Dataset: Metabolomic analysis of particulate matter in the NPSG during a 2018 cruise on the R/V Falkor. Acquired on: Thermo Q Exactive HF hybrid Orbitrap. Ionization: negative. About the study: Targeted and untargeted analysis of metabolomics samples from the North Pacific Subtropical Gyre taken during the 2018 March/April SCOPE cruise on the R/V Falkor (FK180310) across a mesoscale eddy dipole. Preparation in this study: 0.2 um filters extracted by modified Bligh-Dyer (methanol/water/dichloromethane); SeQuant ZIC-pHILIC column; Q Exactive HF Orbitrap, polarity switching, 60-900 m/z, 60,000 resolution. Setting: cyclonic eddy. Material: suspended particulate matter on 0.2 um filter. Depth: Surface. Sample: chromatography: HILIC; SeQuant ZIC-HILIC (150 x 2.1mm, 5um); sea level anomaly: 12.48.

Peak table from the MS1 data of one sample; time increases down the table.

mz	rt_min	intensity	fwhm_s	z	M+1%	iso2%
221.067	9.77	1.5e5	75	-	-	-
206.952	9.77	6.2e4	5	-	-	-
92.024	9.78	3.9e5	5	-	-	-
136.051	9.78	3.9e5	19	-	-	-
121.040	9.78	1.2e5	8	-	-	-
111.019	9.78	1.1e5	10	-	-	-
235.119	9.78	8.6e4	10	-	-	-
259.083	9.80	6.8e4	9	-	-	-
157.051	9.84	2.7e5	4	-	-	-
111.044	9.84	8.1e4	7	-	-	-
189.077	9.86	1.9e5	36	-	-	-
185.041	9.86	1.4e5	11	-	-	-
168.015	9.86	1.3e5	23	-	-	-
261.098	9.86	7.8e4	5	-	-	-
127.050	9.87	2.2e5	13	-	-	-
203.056	9.87	1.1e5	51	-	-	-
96.911	9.87	9.3e4	9	-	-	-
65.013	9.89	5.0e5	4	-	-	-
92.024	9.89	4.6e5	5	-	-	-
68.013	9.89	3.6e5	5	-	-	-
219.087	9.89	2.9e5	46	-	-	-
122.035	9.89	2.5e5	18	-	-	-
81.045	9.89	2.3e5	15	-	-	-
95.024	9.89	2.2e5	5	-	-	-
110.035	9.89	2.1e5	6	-	-	-
111.055	9.89	1.8e5	14	-	-	-
61.027	9.89	1.8e5	12	-	-	-
108.019	9.89	1.7e5	12	-	-	-
259.119	9.91	2.2e5	44	-	-	-
180.957	9.91	1.6e5	18	-	-	-
154.946	9.91	1.3e5	13	-	-	-
171.138	9.91	1.1e5	8	-	-	-
115.039	9.92	2.1e5	104	-	-	-
166.054	9.92	2.0e5	60	-	-	-
167.043	9.92	1.5e5	10	-	-	-
135.944	9.92	1.5e5	15	-	-	-
61.009	9.92	1.4e5	17	-	-	-
113.060	9.92	9.1e4	16	-	-	-
161.081	9.94	2.3e5	36	-	-	-
233.103	9.94	1.7e5	26	-	-	-
213.073	9.94	8.5e4	14	-	-	-
275.114	9.94	8.4e4	16	-	-	-
280.104	9.97	8.7e4	6	-	-	-
201.113	9.97	8.5e4	22	-	-	-
206.952	9.97	6.0e4	6	-	-	-
192.972	9.98	1.1e5	50	-	-	-
60.870	10.00	5.6e5	7	-	-	-
131.045	10.00	1.1e5	6	-	-	-
271.119	10.00	8.4e4	10	-	-	-
331.115	10.00	7.6e4	8	-	-	-
61.002	10.01	4.9e5	6	-	-	-
114.935	10.01	3.0e5	36	-	-	-
61.027	10.01	2.2e5	10	-	-	-
129.091	10.01	1.3e5	49	-	-	-
103.039	10.01	1.0e5	35	-	-	-
127.896	10.01	7.4e4	11	-	-	-
82.040	10.03	3.2e5	9	-	-	-
75.008	10.03	1.9e5	61	-	-	-
219.051	10.03	1.2e5	16	-	-	-
241.108	10.03	5.8e4	8	-	-	-
352.146	10.04	3.9e5	11	-	-	-
389.126	10.04	3.2e5	11	-	-	-
377.086	10.04	1.7e5	10	-	-	-
125.035	10.04	1.3e5	16	-	-	-
83.049	10.04	1.1e5	10	-	-	-
333.156	10.04	9.6e4	37	-	-	-
121.040	10.04	9.1e4	6	-	-	-
187.097	10.06	1.7e5	61	-	-	-
375.119	10.06	1.7e5	11	-	-	-
391.123	10.06	1.3e5	5	-	-	-
307.140	10.06	1.3e5	9	-	-	-
85.028	10.07	3.0e5	94	-	-	-
135.970	10.07	2.4e5	32	-	-	-
227.310	10.07	1.6e5	5	-	-	-
375.132	10.07	1.3e5	7	-	-	-
256.236	10.07	8.0e4	5	-	-	-
121.028	10.10	4.1e5	17	-	-	-
342.113	10.10	1.7e5	10	-	-	-
168.004	10.10	8.5e4	5	-	-	-
92.024	10.12	5.2e5	4	-	-	-
82.029	10.12	3.7e5	5	-	-	-
121.051	10.12	3.5e5	5	-	-	-
118.040	10.12	3.5e5	5	-	-	-
123.055	10.12	3.3e5	4	-	-	-
107.024	10.12	1.8e5	11	-	-	-
84.008	10.12	1.5e5	16	-	-	-
124.051	10.12	1.5e5	34	-	-	-
61.005	10.12	1.4e5	6	-	-	-
100.984	10.13	3.3e5	54	-	-	-
148.051	10.13	2.5e5	5	-	-	-
122.035	10.13	2.1e5	6	-	-	-
60.974	10.13	1.4e5	35	-	-	-
171.102	10.13	1.1e5	44	-	-	-
102.988	10.13	9.4e4	9	-	-	-
117.091	10.13	5.9e4	5	-	-	-
159.066	10.15	3.4e5	65	-	-	-
143.070	10.15	2.5e5	68	-	-	-
238.948	10.15	1.2e5	38	-	-	-
317.161	10.15	9.4e4	13	-	-	-
195.030	10.15	9.2e4	8	-	-	-
138.019	10.15	7.8e4	9	-	-	-
60.870	10.16	4.8e5	5	-	-	-
87.008	10.16	4.2e5	144	-	-	-
95.979	10.16	2.8e5	101	-	-	-
180.030	10.16	8.2e4	12	-	-	-
113.023	10.16	7.8e4	8	-	-	-
191.975	10.16	7.3e4	5	-	-	-
219.123	10.18	8.2e4	5	-	-	-
123.901	10.19	4.2e5	61	-	-	-
61.027	10.19	2.3e5	10	-	-	-
291.145	10.19	1.3e5	25	-	-	-
275.114	10.19	7.9e4	10	-	-	-
289.130	10.21	2.0e5	58	-	-	-
155.999	10.21	1.3e5	18	-	-	-
256.947	10.21	1.1e5	19	-	-	-
61.010	10.22	1.5e5	18	-	-	-
101.034	10.22	1.2e5	72	-	-	-
134.864	10.22	7.9e4	6	-	-	-
60.978	10.25	1.2e5	16	-	-	-
257.103	10.25	9.8e4	16	-	-	-
201.113	10.25	8.2e4	16	-	-	-
60.869	10.27	4.1e5	7	-	-	-
206.075	10.27	1.9e5	34	-	-	-
136.076	10.29	1.1e5	60	-	-	-
153.018	10.29	9.1e4	14	-	-	-
273.098	10.30	1.3e5	36	-	-	-
213.073	10.30	1.1e5	43	-	-	-
145.051	10.32	5.6e5	10	-	-	-
173.045	10.32	5.2e5	114	-	-	-
121.051	10.32	4.6e5	5	-	-	-
105.045	10.32	4.5e5	7	-	-	-
120.056	10.32	3.8e5	10	-	-	-
134.035	10.32	3.7e5	6	-	-	-
171.067	10.32	3.6e5	6	-	-	-
136.051	10.32	3.5e5	16	-	-	-
157.051	10.32	3.4e5	5	-	-	-
130.040	10.32	3.3e5	6	-	-	-
123.055	10.32	2.8e5	6	-	-	-
146.071	10.32	1.7e5	4	-	-	-
144.056	10.32	1.7e5	5	-	-	-
104.034	10.32	1.6e5	5	-	-	-
114.018	10.32	1.1e5	40	-	-	-
214.080	10.32	9.7e4	14	-	-	-
216.089	10.32	8.5e4	6	-	-	-
150.066	10.33	3.4e5	12	-	-	-
81.045	10.33	2.7e5	8	-	-	-
187.061	10.33	2.0e5	39	-	-	-
80.964	10.35	3.8e5	28	-	-	-
175.061	10.35	3.3e5	56	-	-	-
61.036	10.35	2.4e5	44	-	-	-
63.999	10.35	1.2e5	5	-	-	-
174.889	10.35	1.1e5	12	-	-	-
61.027	10.36	2.2e5	12	-	-	-
154.947	10.36	2.0e5	5	-	-	-
307.140	10.36	1.3e5	18	-	-	-
113.060	10.36	1.0e5	16	-	-	-
243.124	10.38	1.5e5	83	-	-	-
94.913	10.38	7.7e4	8	-	-	-
60.974	10.39	1.7e5	27	-	-	-
185.081	10.39	1.5e5	42	-	-	-
273.135	10.39	1.4e5	29	-	-	-
61.010	10.39	1.2e5	6	-	-	-
208.934	10.39	1.1e5	11	-	-	-
237.124	10.39	1.1e5	48	-	-	-
217.072	10.39	9.5e4	25	-	-	-
60.870	10.41	4.8e5	11	-	-	-
61.005	10.41	1.1e5	16	-	-	-
213.149	10.42	1.5e5	80	-	-	-
217.108	10.42	1.4e5	58	-	-	-
333.156	10.42	1.2e5	38	-	-	-
71.013	10.42	1.2e5	9	-	-	-
247.997	10.42	9.3e4	11	-	-	-
134.865	10.42	6.7e4	8	-	-	-
68.013	10.44	5.5e5	6	-	-	-
92.024	10.44	5.3e5	6	-	-	-
148.051	10.44	5.1e5	15	-	-	-
82.029	10.44	4.6e5	11	-	-	-
122.035	10.44	4.1e5	10	-	-	-
163.062	10.44	4.0e5	4	-	-	-
95.024	10.44	3.7e5	7	-	-	-
177.077	10.44	2.0e5	11	-	-	-
99.019	10.44	1.7e5	21	-	-	-
137.035	10.44	1.5e5	12	-	-	-
97.065	10.44	1.5e5	55	-	-	-
60.980	10.44	1.4e5	6	-	-	-
100.039	10.44	9.5e4	10	-	-	-
171.038	10.44	9.4e4	9	-	-	-
115.075	10.47	3.6e5	208	-	-	-
196.025	10.47	1.8e5	25	-	-	-
317.161	10.47	7.9e4	6	-	-	-
249.977	10.48	4.8e5	207	-	-	-
140.965	10.48	4.3e5	68	-	-	-
172.957	10.48	3.4e5	64	-	-	-
60.957	10.48	2.7e5	58	-	-	-
352.045	10.48	1.5e5	13	-	-	-
245.103	10.48	1.3e5	44	-	-	-
347.060	10.50	1.5e5	13	-	-	-
263.114	10.50	1.1e5	15	-	-	-
133.051	10.52	2.2e5	8	-	-	-
146.071	10.52	1.1e5	8	-	-	-
135.944	10.52	9.5e4	15	-	-	-
235.119	10.52	8.7e4	18	-	-	-
93.033	10.53	2.4e5	46	-	-	-
214.048	10.53	1.3e5	11	-	-	-
60.869	10.55	4.9e5	4	-	-	-
129.055	10.55	2.8e5	123	-	-	-
65.013	10.58	4.9e5	5	-	-	-
68.013	10.58	4.1e5	10	-	-	-
93.008	10.58	1.4e5	7	-	-	-
61.017	10.59	4.2e5	7	-	-	-
96.976	10.59	2.1e5	74	-	-	-
103.998	10.59	1.1e5	26	-	-	-
163.062	10.61	3.2e5	5	-	-	-
186.078	10.61	2.6e5	14	-	-	-
157.051	10.61	2.5e5	5	-	-	-
124.051	10.61	1.2e5	5	-	-	-
61.027	10.62	2.5e5	19	-	-	-
134.960	10.62	2.0e5	102	-	-	-
60.979	10.64	1.2e5	8	-	-	-
114.935	10.65	2.7e5	12	-	-	-
84.008	10.67	1.6e5	29	-	-	-
131.082	10.67	1.0e5	8	-	-	-
277.129	10.70	3.2e5	77	-	-	-
206.075	10.70	9.7e4	8	-	-	-
256.236	10.72	7.6e4	14	-	-	-
186.025	10.73	2.7e5	8	-	-	-
171.138	10.75	9.1e4	30	-	-	-
114.018	10.75	8.8e4	9	-	-	-
203.056	10.75	7.8e4	15	-	-	-
120.056	10.76	4.1e5	9	-	-	-
128.034	10.76	3.8e5	16	-	-	-
118.040	10.76	3.7e5	6	-	-	-
102.055	10.76	3.0e5	13	-	-	-
163.062	10.76	2.8e5	9	-	-	-
147.067	10.76	1.9e5	5	-	-	-
186.078	10.76	1.5e5	7	-	-	-
162.066	10.76	1.3e5	14	-	-	-
202.073	10.76	1.2e5	7	-	-	-
256.947	10.76	9.4e4	8	-	-	-
137.035	10.76	9.2e4	8	-	-	-
245.103	10.76	9.0e4	9	-	-	-
273.099	10.76	7.3e4	9	-	-	-
317.055	10.78	4.8e5	11	-	-	-
60.869	10.78	4.1e5	12	-	-	-
194.996	10.78	1.3e5	14	-	-	-
173.082	10.78	9.5e4	6	-	-	-
122.035	10.79	2.4e5	13	-	-	-
107.043	10.79	2.2e5	8	-	-	-
61.027	10.79	2.0e5	6	-	-	-
227.309	10.79	1.7e5	29	-	-	-
152.034	10.79	9.9e4	7	-	-	-
201.113	10.79	9.3e4	14	-	-	-
275.114	10.79	8.2e4	9	-	-	-
217.108	10.79	7.0e4	5	-	-	-
99.044	10.81	2.8e5	97	-	-	-
348.870	10.82	4.9e5	9	-	-	-
123.901	10.82	4.5e5	60	-	-	-
168.027	10.82	2.6e5	6	-	-	-
156.942	10.82	2.2e5	7	-	-	-
238.949	10.82	1.6e5	30	-	-	-
61.009	10.82	1.6e5	25	-	-	-
134.046	10.82	1.2e5	12	-	-	-
103.039	10.84	1.6e5	7	-	-	-
191.056	10.85	3.5e5	105	-	-	-
61.004	10.87	1.2e5	10	-	-	-
284.268	10.87	9.3e4	6	-	-	-
61.027	10.89	2.3e5	8	-	-	-
116.933	10.89	2.1e5	30	-	-	-
127.039	10.90	2.4e5	62	-	-	-
143.107	10.90	2.1e5	78	-	-	-
389.126	10.90	1.5e5	10	-	-	-
90.009	10.90	1.2e5	6	-	-	-
136.076	10.92	1.1e5	11	-	-	-
83.049	10.93	9.5e4	21	-	-	-
60.869	10.95	4.6e5	16	-	-	-
113.060	10.96	1.2e5	34	-	-	-
221.066	10.96	9.9e4	14	-	-	-
237.124	10.96	8.5e4	12	-	-	-
68.013	10.98	4.1e5	7	-	-	-
92.024	10.98	3.7e5	12	-	-	-
352.146	10.98	3.3e5	12	-	-	-
65.013	10.98	2.4e5	8	-	-	-
138.066	10.98	1.3e5	5	-	-	-
341.109	10.98	1.2e5	11	-	-	-
375.132	10.98	1.1e5	7	-	-	-
391.124	10.98	8.7e4	6	-	-	-
375.119	10.99	2.2e5	12	-	-	-
198.955	10.99	1.0e5	13	-	-	-
88.039	11.01	1.7e5	17	-	-	-
333.156	11.02	9.2e4	8	-	-	-
156.942	11.04	1.1e5	26	-	-	-
179.056	11.04	8.7e4	9	-	-	-
94.956	11.04	7.9e4	5	-	-	-
148.961	11.06	3.2e5	102	-	-	-
87.044	11.06	2.9e5	125	-	-	-
102.988	11.06	1.5e5	39	-	-	-
61.027	11.07	2.6e5	11	-	-	-
60.974	11.07	1.6e5	31	-	-	-
60.957	11.09	2.7e5	51	-	-	-
168.004	11.09	1.4e5	19	-	-	-
125.899	11.10	2.0e5	5	-	-	-
157.015	11.10	1.1e5	11	-	-	-
174.974	11.12	8.3e4	7	-	-	-
60.974	11.13	1.8e5	28	-	-	-
60.979	11.13	1.4e5	7	-	-	-
124.051	11.13	1.4e5	35	-	-	-
135.944	11.13	9.1e4	6	-	-	-
173.082	11.13	9.0e4	7	-	-	-
132.867	11.13	8.2e4	12	-	-	-
60.967	11.15	5.1e5	5	-	-	-
162.067	11.15	1.6e5	7	-	-	-
191.975	11.15	1.5e5	57	-	-	-
119.024	11.15	1.3e5	17	-	-	-
90.009	11.15	8.3e4	8	-	-	-
172.009	11.16	1.5e5	24	-	-	-
61.009	11.16	1.4e5	24	-	-	-
177.040	11.19	2.5e5	29	-	-	-
213.073	11.19	1.1e5	10	-	-	-
134.981	11.21	3.7e5	124	-	-	-
125.899	11.21	1.8e5	11	-	-	-
351.041	11.21	1.1e5	18	-	-	-
103.039	11.23	7.2e4	8	-	-	-
245.103	11.23	7.1e4	8	-	-	-
185.154	11.24	1.0e5	18	-	-	-
99.019	11.24	8.8e4	6	-	-	-
171.138	11.26	9.1e4	17	-	-	-
155.070	11.26	8.0e4	7	-	-	-
189.040	11.27	2.4e5	90	-	-	-
198.955	11.27	1.2e5	24	-	-	-
322.918	11.27	1.1e5	6	-	-	-
60.870	11.29	4.2e5	8	-	-	-
101.023	11.29	1.7e5	121	-	-	-
128.034	11.30	1.2e5	21	-	-	-
172.062	11.30	9.1e4	4	-	-	-
227.305	11.33	1.8e5	47	-	-	-
102.988	11.38	1.3e5	17	-	-	-
100.039	11.38	1.1e5	8	-	-	-
132.867	11.38	1.1e5	14	-	-	-
131.035	11.39	5.5e5	5	-	-	-
105.045	11.39	5.3e5	5	-	-	-
120.056	11.39	5.0e5	10	-	-	-
157.051	11.39	4.9e5	5	-	-	-
130.040	11.39	4.8e5	9	-	-	-
122.035	11.39	4.5e5	5	-	-	-
81.045	11.39	4.5e5	4	-	-	-
66.009	11.39	4.5e5	5	-	-	-
134.035	11.39	4.5e5	5	-	-	-
107.024	11.39	4.5e5	6	-	-	-
123.055	11.39	4.4e5	5	-	-	-
133.051	11.39	4.4e5	5	-	-	-
163.062	11.39	4.3e5	5	-	-	-
82.040	11.39	4.3e5	5	-	-	-
150.066	11.39	4.3e5	6	-	-	-
121.051	11.39	4.3e5	14	-	-	-
95.024	11.39	4.1e5	6	-	-	-
118.040	11.39	4.1e5	5	-	-	-
124.051	11.39	2.9e5	7	-	-	-
189.077	11.39	2.8e5	5	-	-	-
147.067	11.39	2.7e5	10	-	-	-
187.062	11.39	2.6e5	10	-	-	-
186.078	11.39	2.5e5	20	-	-	-
65.997	11.39	2.5e5	9	-	-	-
162.066	11.39	2.3e5	10	-	-	-
93.008	11.39	2.3e5	8	-	-	-
110.035	11.39	2.2e5	7	-	-	-
144.056	11.39	2.1e5	9	-	-	-
111.055	11.39	1.9e5	8	-	-	-
125.035	11.39	1.8e5	7	-	-	-
149.046	11.39	1.8e5	13	-	-	-
108.019	11.39	1.8e5	12	-	-	-
173.082	11.39	1.8e5	14	-	-	-
114.019	11.39	1.8e5	27	-	-	-
137.035	11.39	1.8e5	10	-	-	-
216.089	11.39	1.7e5	9	-	-	-
198.078	11.39	1.6e5	16	-	-	-
146.071	11.39	1.6e5	15	-	-	-
202.073	11.39	1.6e5	18	-	-	-
190.073	11.39	1.5e5	11	-	-	-
96.056	11.39	1.5e5	16	-	-	-
94.913	11.39	1.3e5	8	-	-	-
164.046	11.39	1.3e5	8	-	-	-
133.040	11.39	1.3e5	10	-	-	-
245.103	11.39	8.4e4	6	-	-	-
101.060	11.41	2.3e5	48	-	-	-
233.103	11.41	1.0e5	19	-	-	-
113.060	11.41	9.8e4	8	-	-	-
117.091	11.41	9.6e4	11	-	-	-
142.962	11.42	8.0e4	12	-	-	-
77.053	11.44	2.0e5	11	-	-	-
201.077	11.44	1.3e5	67	-	-	-
60.869	11.45	5.3e5	13	-	-	-
73.028	11.45	3.6e5	93	-	-	-
171.067	11.45	3.5e5	19	-	-	-
138.066	11.45	1.8e5	14	-	-	-
172.062	11.45	1.7e5	10	-	-	-
187.097	11.45	9.8e4	13	-	-	-
213.073	11.45	9.2e4	14	-	-	-
333.156	11.47	1.2e5	10	-	-	-
60.966	11.49	5.5e5	8	-	-	-
61.017	11.49	4.9e5	13	-	-	-
